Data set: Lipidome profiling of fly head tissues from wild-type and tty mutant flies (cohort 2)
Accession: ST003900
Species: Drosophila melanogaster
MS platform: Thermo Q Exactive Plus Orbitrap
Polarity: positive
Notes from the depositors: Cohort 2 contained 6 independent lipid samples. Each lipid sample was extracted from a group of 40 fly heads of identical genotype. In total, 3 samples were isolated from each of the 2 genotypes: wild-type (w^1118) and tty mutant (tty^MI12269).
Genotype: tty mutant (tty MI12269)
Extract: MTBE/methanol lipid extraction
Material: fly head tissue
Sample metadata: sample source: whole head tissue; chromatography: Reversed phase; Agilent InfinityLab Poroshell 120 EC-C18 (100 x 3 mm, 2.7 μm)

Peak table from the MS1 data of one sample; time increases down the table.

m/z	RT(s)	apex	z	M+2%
647.490	561	1.3e5	-	-
424.341	561	1.3e5	-	-
686.261	561	1.3e5	-	-
509.331	561	1.2e5	-	-
503.331	561	1.1e5	-	-
302.268	561	1.9e5	-	-
376.318	562	6.0e5	-	-
421.339	562	2.3e5	-	-
650.439	562	1.3e5	-	-
424.362	562	5.3e5	1	-
485.308	562	1.4e5	-	-
423.350	563	2.8e5	-	-
1018.591	563	1.6e5	-	-
506.790	563	1.3e5	-	-
377.321	563	1.4e5	-	-
514.275	563	1.0e5	-	-
973.623	564	7.1e5	1	-
517.280	564	1.7e5	-	-
986.582	564	1.5e5	-	-
593.404	564	1.3e5	2	-
884.585	564	1.3e5	-	-
452.869	564	1.2e5	-	-
459.236	564	1.1e5	-	-
1013.652	564	8.0e5	1	24
570.456	564	6.2e5	1	-
991.670	564	4.9e5	1	-
459.247	564	4.8e5	-	-
414.357	564	3.9e5	1	-
331.224	564	3.3e5	-	-
498.300	564	1.9e5	1	-
409.291	564	1.5e5	-	-
594.420	564	1.3e5	-	-
349.234	564	1.1e5	-	-
999.637	564	1.0e5	-	-
506.288	565	2.8e5	-	-
1017.587	565	2.0e5	-	-
682.326	565	1.8e5	-	-
599.454	565	1.7e5	-	-
420.970	565	1.2e5	-	-
380.336	565	4.6e5	-	-
